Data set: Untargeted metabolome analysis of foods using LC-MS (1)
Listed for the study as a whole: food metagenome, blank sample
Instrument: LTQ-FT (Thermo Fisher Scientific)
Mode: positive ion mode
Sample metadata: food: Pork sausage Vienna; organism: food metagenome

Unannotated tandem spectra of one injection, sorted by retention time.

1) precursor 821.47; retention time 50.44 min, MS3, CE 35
**>33%** 767.1205 / 768.0104 / 787.2512 / 800.4741
**8-33%** 264.8242 / 537.3535 / 542.2485 / 753.3448 / 778.4697 / 801.7281 / 802.7236 / 803.6091

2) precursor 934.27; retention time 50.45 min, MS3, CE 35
**>33%** 846.3978 / 849.3978 / 855.5214 / 859.4988 / 887.8154 / 893.1382 / 921.6209
**8-33%** 432.8585 / 459.9105 / 463.0881 / 465.2526 / 469.5930 / 479.2670 / 507.1616 / 508.3867 / 742.1910 / 757.3652 / 778.5231 / 856.2358 / 900.9031
**<8%** 577.2797 / 840.3053

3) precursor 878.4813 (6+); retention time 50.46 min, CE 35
**>33%** 934.2129 / 958.9586
**8-33%** 718.0617 / 818.1298 / 846.4269 / 901.4226 / 919.8010 / 1012.1453 / 1026.4414 / 1949.7761 / 1968.8060 / 1973.3109
**<8%** 746.4301 / 747.6280 / 767.4565 / 768.6372 / 800.3127 / 844.1389 / 927.7811 / 1005.4477 / 1054.8551 / 1944.9617

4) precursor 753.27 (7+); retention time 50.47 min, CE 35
**>33%** 767.4184 / 800.4014 / 821.3466 / 934.1561
**8-33%** 573.7801 / 698.9785 / 718.0331 / 739.6575 / 740.6457 / 768.3204 / 795.9597 / 810.0684 / 817.9042 / 818.5310 / 843.9097 / 846.1916 / 887.1996 / 905.2051 / 958.9072 / 1867.1163 / 1926.4200 / 1996.7562

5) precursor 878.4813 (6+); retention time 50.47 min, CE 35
**>33%** 934.1783 / 959.0417
**8-33%** 767.7205 / 818.1358 / 920.0526 / 983.9930 / 1026.4874 / 1927.1550 / 1965.2854
**<8%** 718.0537 / 746.5252 / 787.4197 / 800.3306 / 803.4003 / 844.2455 / 846.3668 / 901.7628 / 927.8409 / 950.4932 / 951.5145 / 1012.3535 / 1841.1101

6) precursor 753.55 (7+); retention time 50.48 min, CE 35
**>33%** 821.6005 / 934.4189 / 1995.8387
**8-33%** 767.8726 / 800.2885 / 818.0494 / 846.2377 / 864.2525 / 887.1700 / 1842.7820 / 1981.4347 / 1985.9550 / 1988.6052
**<8%** 641.7066 / 699.0504 / 740.8723 / 767.2699 / 796.2129 / 927.4869 / 1935.9817 / 1983.1200 / 1985.0266

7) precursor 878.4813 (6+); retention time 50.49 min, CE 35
**>33%** 934.0808 / 958.8892
**8-33%** 718.1920 / 767.4932 / 818.1667 / 846.2890 / 950.3763 / 1026.3362 / 1923.4252 / 1944.3785 / 1979.7302 / 1983.6019 / 1999.5924
**<8%** 746.4317 / 795.8309 / 821.4779 / 901.6987 / 905.0335 / 983.8561 / 1005.3394 / 1011.9516 / 1079.9312

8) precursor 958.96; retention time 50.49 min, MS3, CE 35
**>33%** 497.7564 / 536.1290 / 636.3359 / 843.2645 / 855.4980 / 860.4459 / 886.0213 / 893.7368 / 899.9520 / 926.8987 / 932.2390 / 941.8513
**8-33%** 387.1470 / 422.1182 / 468.3752 / 607.4119 / 652.4879 / 657.9982 / 684.5200 / 747.0349 / 919.6833 / 920.7932

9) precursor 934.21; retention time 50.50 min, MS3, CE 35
**>33%** 778.3361 / 855.7390 / 887.3537 / 893.1583 / 911.2512 / 916.7339
**8-33%** 678.3887 / 734.1744 / 818.3527 / 835.8034 / 849.6860 / 918.1021
**<8%** 316.1986 / 395.0427 / 460.2009 / 545.5033 / 557.1580 / 560.2844 / 576.3827 / 733.5239 / 786.3868 / 828.6162

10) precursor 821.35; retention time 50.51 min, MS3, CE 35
**>33%** 253.6448 / 385.0195 / 546.8722

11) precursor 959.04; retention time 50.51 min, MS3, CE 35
**>33%** 855.3587 / 856.0287 / 887.4393
**8-33%** 451.2416 / 478.6179 / 492.2548 / 719.0887 / 824.8521 / 841.9995 / 842.6136 / 860.5143 / 877.8023 / 879.7609 / 893.5370 / 931.5016
**<8%** 277.2226 / 488.5626 / 497.0907 / 519.0751 / 536.3011 / 663.8694 / 896.1788

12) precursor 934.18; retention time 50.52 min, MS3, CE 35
**>33%** 855.6400 / 887.0016
**8-33%** 536.3528 / 761.3611 / 778.1814 / 842.4912 / 856.3521 / 893.0018 / 893.7252 / 900.2414 / 920.8931
**<8%** 396.2274 / 442.3273 / 465.5385 / 501.5861 / 522.1053 / 560.2463 / 643.4999 / 746.6299 / 858.0679 / 881.3705 / 910.6255

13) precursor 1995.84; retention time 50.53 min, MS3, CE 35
**>33%** 1932.6592 / 1971.4785 / 1981.5576
**8-33%** 1931.3567 / 1970.4077 / 1972.3501 / 1975.9780
**<8%** 1892.1421 / 1903.1519 / 1955.6565 / 1962.3635 / 1966.0627 / 1988.1165

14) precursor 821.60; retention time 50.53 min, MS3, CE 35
**>33%** 344.8292 / 799.9609
**8-33%** 704.5667
**<8%** 271.0499

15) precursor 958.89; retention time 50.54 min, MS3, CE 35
**>33%** 855.5331 / 887.3947 / 931.4699
**8-33%** 464.8738 / 536.3226 / 537.6601 / 562.3626 / 635.5788 / 778.3203 / 843.5791 / 849.3278 / 893.3459 / 907.5880 / 919.5380 / 924.0283 / 928.0529 / 933.1260 / 947.7310
**<8%** 387.1870 / 515.4398 / 708.5291 / 939.2219

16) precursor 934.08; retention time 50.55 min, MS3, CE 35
**>33%** 778.5021 / 855.4809 / 882.7675 / 886.9225 / 893.1785 / 920.2646
**8-33%** 280.1580 / 315.2376 / 352.1241 / 421.8325 / 463.6590 / 486.2773 / 521.1391 / 536.1407 / 562.1819 / 592.1995 / 819.2752 / 829.8911 / 846.3140 / 850.0079 / 906.5250
**<8%** 387.3011

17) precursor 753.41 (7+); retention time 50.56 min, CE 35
**>33%** 767.4776 / 817.8057 / 818.4145 / 821.4808 / 846.5765 / 864.2962 / 887.1352 / 933.9631 / 934.6870 / 1943.5959
**8-33%** 709.8214 / 717.9716 / 739.8654 / 800.4001 / 822.3878 / 844.0925 / 893.4952 / 958.7647 / 1853.0095 / 1929.4052 / 1957.4558 / 1964.4408

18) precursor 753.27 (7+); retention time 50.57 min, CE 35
**>33%** 767.2812 / 818.0167 / 821.3340 / 934.0339 / 1984.6725
**8-33%** 641.8344 / 699.0836 / 710.2535 / 718.0444 / 739.7465 / 787.1028 / 800.1024 / 809.7398 / 822.6876 / 844.1866 / 846.1627 / 846.7716 / 864.3477 / 886.9761 / 958.8091 / 1952.0170 / 1986.0035

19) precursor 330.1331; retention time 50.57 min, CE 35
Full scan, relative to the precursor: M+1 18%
**>33%** 192.9871
**8-33%** 161.0060
**<8%** 121.0284 / 132.9297 / 138.0288

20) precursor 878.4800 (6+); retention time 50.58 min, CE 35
**>33%** 934.1024 / 958.9485
**8-33%** 718.2697 / 746.4038 / 800.3331 / 864.2531 / 901.7161 / 905.1500 / 919.8510 / 959.7351 / 1012.2229 / 1026.4016 / 1955.8649 / 1962.9415 / 1974.6185 / 1985.9025
**<8%** 633.1683 / 767.3221 / 818.2230 / 934.8312 / 983.9131 / 1027.1227

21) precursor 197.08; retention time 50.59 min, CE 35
**>33%** 155.0635
**<8%** 178.9881

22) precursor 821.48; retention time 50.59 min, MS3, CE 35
**>33%** 342.3651 / 515.9702 / 768.0430 / 795.7376 / 799.9789
**8-33%** 270.6318 / 311.2380 / 370.2832 / 761.3489 / 799.2120
**<8%** 372.9818 / 659.1932

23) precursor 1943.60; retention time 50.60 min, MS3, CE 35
**>33%** 1933.8816
**8-33%** 1820.6702 / 1890.2898 / 1904.1938 / 1937.7244
**<8%** 1521.0664 / 1669.2087 / 1711.3503 / 1738.3289 / 1739.1409 / 1757.6567 / 1805.5281 / 1868.1958 / 1882.5283 / 1884.9148 / 1901.9456 / 1922.1790 / 1924.7424 / 1940.6707

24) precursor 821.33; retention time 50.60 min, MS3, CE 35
**>33%** 787.3632 / 800.2801
**8-33%** 350.5675 / 370.3073
**<8%** 342.2852 / 362.9792 / 410.3092 / 423.9325 / 728.9987

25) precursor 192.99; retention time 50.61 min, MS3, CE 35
**>33%** 160.8941
**<8%** 132.9361

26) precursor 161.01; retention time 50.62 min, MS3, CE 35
**>33%** 132.9371

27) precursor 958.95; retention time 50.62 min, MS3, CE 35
**>33%** 635.3618 / 887.2250 / 893.3868 / 920.1541 / 931.7028
**8-33%** 306.9377 / 396.3361 / 465.9157 / 497.4771 / 515.5831 / 545.6167 / 590.2615 / 636.2908 / 671.1708 / 721.7038 / 755.6363 / 784.2081 / 849.6523 / 855.7688 / 862.6733 / 882.8718 / 926.1376

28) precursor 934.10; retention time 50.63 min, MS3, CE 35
**>33%** 412.9099 / 809.6848 / 855.6018 / 881.5300 / 887.0373
**8-33%** 279.0938 / 351.4906 / 387.2039 / 464.5562 / 492.1085 / 519.6439 / 560.3937 / 647.2719 / 648.2925 / 785.1467 / 835.4852 / 836.2794 / 846.3117 / 849.7554 / 852.5045
**<8%** 456.4985 / 691.1638

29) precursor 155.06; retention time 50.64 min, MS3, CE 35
**>33%** 122.9836 / 140.0126

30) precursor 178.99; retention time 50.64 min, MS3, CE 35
**>33%** 137.1437 / 147.0990 / 151.0544 / 161.0057
**8-33%** 119.2878 / 133.2030

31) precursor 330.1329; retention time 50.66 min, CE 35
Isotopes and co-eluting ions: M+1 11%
**>33%** 193.0016
**8-33%** 160.9779
**<8%** 121.0371 / 137.9467

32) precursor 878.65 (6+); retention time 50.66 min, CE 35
**>33%** 934.0731 / 958.8747 / 1026.4001
**8-33%** 718.0206 / 746.4073 / 817.8727 / 846.1151 / 1839.3710
**<8%** 633.0892 / 767.2661 / 768.3151 / 803.3315 / 855.6555 / 920.0916 / 926.2731 / 927.6241 / 959.8517 / 1012.2496 / 1080.2788 / 1090.2905 / 1128.1176 / 1790.2727

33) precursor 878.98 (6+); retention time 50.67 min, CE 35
**>33%** 934.2181 / 959.0186 / 1026.7181 / 1920.7716
**8-33%** 718.1129 / 927.8803 / 983.8625 / 1931.5233
**<8%** 746.5196 / 767.2496 / 767.9116 / 818.0850 / 846.2110 / 863.9645 / 901.5735 / 919.9780 / 924.2231 / 960.4949 / 979.6082 / 1012.2400 / 1054.7747 / 1999.6522

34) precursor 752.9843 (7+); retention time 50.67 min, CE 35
**>33%** 767.4131 / 821.3039 / 933.9564 / 1748.8640 / 1889.9265 / 1974.9183 / 1996.6941
**8-33%** 611.6489 / 639.7508 / 684.3733 / 795.9065 / 800.3383 / 803.4510 / 817.9162 / 834.9639 / 886.9893 / 958.8542 / 1927.8796 / 1946.5702 / 1974.0183 / 1990.1394 / 1999.2028

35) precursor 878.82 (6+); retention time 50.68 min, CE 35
**>33%** 934.1641 / 958.9714 / 1026.4921
**8-33%** 717.8422 / 746.4885 / 767.5607 / 901.4178 / 919.9612 / 1057.9802 / 1890.7826 / 1910.5334 / 1960.9086 / 1982.3571
**<8%** 718.4432 / 863.8795 / 864.5950 / 927.7136 / 950.5201 / 960.0225 / 979.8572 / 1022.0332 / 1994.4197

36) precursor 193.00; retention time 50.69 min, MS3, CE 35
**>33%** 160.9337
**<8%** 132.9317 / 174.9461

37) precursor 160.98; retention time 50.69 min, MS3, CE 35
**>33%** 132.9652

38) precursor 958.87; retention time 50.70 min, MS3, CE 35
**>33%** 846.3185 / 855.3856
**8-33%** 643.8021 / 675.1494 / 732.4636 / 778.1561 / 842.6159 / 844.0993 / 887.3721 / 900.8236 / 916.7422 / 921.8922 / 931.8884 / 933.8457 / 943.3516 / 945.8833
**<8%** 387.2943 / 491.2862 / 636.3955 / 756.2695 / 893.1198 / 915.4461

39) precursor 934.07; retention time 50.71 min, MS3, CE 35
**>33%** 842.1962 / 846.3483 / 855.6287 / 886.9763 / 893.0930 / 894.1768 / 900.6529
**8-33%** 327.1846 / 353.4747 / 464.9391 / 474.3185 / 491.8283 / 515.6008 / 665.3598 / 792.1385 / 813.0424 / 818.2325 / 858.4842 / 869.8036
**<8%** 387.4086 / 644.1756 / 653.4273

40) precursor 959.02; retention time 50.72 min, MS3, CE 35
**>33%** 508.1029 / 893.3002 / 931.8395
**8-33%** 363.2777 / 479.1917 / 536.5165 / 805.6401 / 848.0735 / 893.9683 / 941.3477
**<8%** 436.8906 / 571.1717 / 607.3758 / 623.3935 / 643.7136 / 651.9152 / 721.9142 / 904.5994

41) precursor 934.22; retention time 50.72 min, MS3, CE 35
**>33%** 818.1699 / 855.3659 / 882.6996 / 887.5075
**8-33%** 315.4750 / 387.0769 / 428.3146 / 463.1030 / 507.9635 / 536.1255 / 643.4501 / 740.4382 / 744.1714 / 747.6254 / 795.5256 / 842.7504 / 845.9672 / 846.6846 / 856.2715 / 861.6924 / 889.6645 / 893.2833

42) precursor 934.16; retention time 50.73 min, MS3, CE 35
**>33%** 887.1365
**8-33%** 506.4295 / 536.6037 / 647.4713 / 778.1580 / 855.6985 / 883.1203 / 887.7817 / 893.1533 / 921.6590
**<8%** 465.2850 / 538.2452 / 650.7385 / 664.2610 / 706.5598 / 846.5670 / 850.7521 / 890.9257 / 895.6210 / 909.8122

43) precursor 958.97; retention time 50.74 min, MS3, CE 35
**>33%** 855.7850
**8-33%** 465.5049 / 485.2822 / 856.5319 / 893.2471 / 932.3228
**<8%** 287.3109 / 414.4256 / 422.3493 / 437.1401 / 463.3430 / 469.1373 / 501.1102 / 508.2331 / 520.4033 / 555.1067 / 634.4969 / 688.0817 / 778.3447 / 779.0688 / 860.8494 / 934.4297

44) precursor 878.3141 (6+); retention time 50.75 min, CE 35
**>33%** 934.2491 / 959.0151 / 1999.7301
**8-33%** 718.1572 / 746.3909 / 846.4382 / 901.4578 / 950.4404 / 959.9984 / 983.9794 / 1026.7416 / 1881.6824 / 1944.1515 / 1950.3323 / 1973.5319
**<8%** 633.4595 / 767.5610 / 821.5283 / 919.7075 / 1022.0251 / 1026.0580 / 1914.3885

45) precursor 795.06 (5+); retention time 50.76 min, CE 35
**>33%** 943.7504
**8-33%** 755.3925 / 812.2887 / 1983.1171
**<8%** 725.7631 / 813.1551 / 856.0163 / 873.7775 / 893.9080 / 901.4728 / 939.7473 / 1036.7487 / 1284.9628 / 1694.3046 / 1821.2761 / 1825.8077 / 1885.6552 / 1898.0170 / 1969.7527

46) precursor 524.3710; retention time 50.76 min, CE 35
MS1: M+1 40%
**>33%** 506.3952
**8-33%** 184.1185
**<8%** 380.9817 / 492.7987

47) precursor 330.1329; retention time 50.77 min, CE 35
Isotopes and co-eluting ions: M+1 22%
**>33%** 193.0602
**8-33%** 161.0310
**<8%** 121.0253 / 137.9922

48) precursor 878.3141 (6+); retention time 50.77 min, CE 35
**>33%** 934.1020 / 958.8071 / 1026.5160 / 1820.5502 / 1906.3409 / 1945.4089
**8-33%** 718.1475 / 746.3755 / 796.1028 / 800.2319 / 818.1680 / 821.4587 / 846.2986 / 901.4036 / 919.7490 / 927.7396 / 961.2889 / 1058.0156 / 1080.1165 / 1925.9109 / 1965.0219 / 1977.5846

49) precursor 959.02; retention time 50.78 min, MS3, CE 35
**>33%** 809.6678 / 855.4243 / 920.4974 / 931.8066 / 940.6268 / 946.0543
**8-33%** 352.8552 / 538.0916 / 565.4489 / 593.4739 / 635.5914 / 643.4606 / 716.3058 / 729.6730 / 763.3496 / 766.7415 / 773.8572 / 818.0057 / 827.1727 / 842.5761 / 860.6113 / 942.3185

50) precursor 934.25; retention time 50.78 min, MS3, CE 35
**>33%** 407.6822 / 647.1718 / 778.6688 / 817.8859 / 823.0085 / 843.4349 / 846.5005 / 855.7960 / 878.2218 / 883.1594 / 887.5641 / 894.0086 / 920.8628
**8-33%** 485.1620 / 515.4507 / 536.3846 / 675.4300 / 732.1725 / 736.2431 / 849.1728 / 856.9834
**<8%** 761.3437

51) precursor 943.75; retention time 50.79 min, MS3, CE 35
**>33%** 855.6988 / 893.5042 / 902.5795 / 919.2241
**8-33%** 533.2882 / 544.4519 / 573.9601 / 604.1935 / 626.3202 / 702.8375 / 709.9620 / 712.7063 / 719.2969 / 812.1456 / 823.2241 / 837.4433 / 842.6352 / 856.7536 / 859.2721 / 886.2963 / 910.7286 / 923.6183

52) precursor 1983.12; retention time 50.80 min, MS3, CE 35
**>33%** 1905.9626 / 1908.5842 / 1913.5398 / 1946.2302 / 1948.2856 / 1980.0085
**8-33%** 1764.6995 / 1817.8760 / 1826.4646 / 1860.6406 / 1866.7544 / 1880.2229 / 1889.1946 / 1920.5793 / 1921.2698 / 1927.6931 / 1971.8789
**<8%** 680.9725 / 1697.4866 / 1740.6562 / 1813.6802 / 1893.7390

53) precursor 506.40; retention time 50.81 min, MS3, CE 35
**>33%** 447.4300
**<8%** 267.4343 / 311.3364 / 351.2131 / 417.2053 / 446.0956

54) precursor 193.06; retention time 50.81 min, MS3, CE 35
**>33%** 161.0183
**<8%** 132.9648

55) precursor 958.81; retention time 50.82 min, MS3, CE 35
**>33%** 778.0314 / 915.6887
**8-33%** 334.2232 / 347.1506 / 658.7715 / 842.3329
**<8%** 536.4124 / 860.6841 / 893.5444

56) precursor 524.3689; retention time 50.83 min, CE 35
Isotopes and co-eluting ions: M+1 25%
**>33%** 506.4590
**8-33%** 183.9978
**<8%** 514.9013

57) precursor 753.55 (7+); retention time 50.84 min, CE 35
**>33%** 767.5476 / 818.1276 / 821.3950 / 846.5001 / 887.0986 / 934.1147 / 959.0576 / 1879.1804
**8-33%** 677.3304 / 710.0137 / 718.1506 / 768.4162 / 795.9774 / 800.3526 / 822.1993 / 842.2640 / 844.1899 / 855.6933 / 864.4401 / 887.9651 / 934.8887 / 1972.4327

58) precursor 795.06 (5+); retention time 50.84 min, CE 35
**>33%** 943.8206
**8-33%** 755.3041 / 812.4987 / 1954.4226 / 1993.4240
**<8%** 642.1428 / 725.5337 / 856.1581 / 901.8145 / 919.5855 / 939.2657 / 943.2144 / 944.7603 / 1955.4481 / 1985.8021 / 1989.8673

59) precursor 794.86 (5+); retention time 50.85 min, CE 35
**>33%** 943.6906
**8-33%** 755.1667 / 812.4026
**<8%** 725.4465 / 828.4349 / 855.8182 / 939.4250 / 1875.9554 / 1975.3894 / 1981.9769 / 1982.9452 / 1991.7460

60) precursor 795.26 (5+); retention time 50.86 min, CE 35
**>33%** 943.8367
**8-33%** 755.3836 / 812.3232 / 1948.6754
**<8%** 704.2704 / 855.7567 / 856.4117 / 939.8469 / 944.8908 / 1833.6960 / 1845.3441 / 1941.5968 / 1942.8658 / 1957.7030 / 1972.7332 / 1986.5104 / 1992.0476 / 1994.2194 / 1995.1425
